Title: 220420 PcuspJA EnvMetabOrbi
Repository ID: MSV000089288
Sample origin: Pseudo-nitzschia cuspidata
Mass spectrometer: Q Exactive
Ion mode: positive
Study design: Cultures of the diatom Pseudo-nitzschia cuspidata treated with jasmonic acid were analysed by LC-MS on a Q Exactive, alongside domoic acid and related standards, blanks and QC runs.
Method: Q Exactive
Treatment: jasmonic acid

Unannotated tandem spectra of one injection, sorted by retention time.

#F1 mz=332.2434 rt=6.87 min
strong (>30%): 153.0912 247.1696 121.1013 149.0963 175.1119 123.0805 133.1013 113.0598 265.1437 157.1015 139.0756 193.1226 95.0856 97.0649

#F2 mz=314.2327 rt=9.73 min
strong (>30%): 282.1936 121.1012 215.1070 264.1831 95.0856 81.0701 247.1700 109.1014 93.0700 144.0890 268.1785 91.0542 240.1471 129.0703
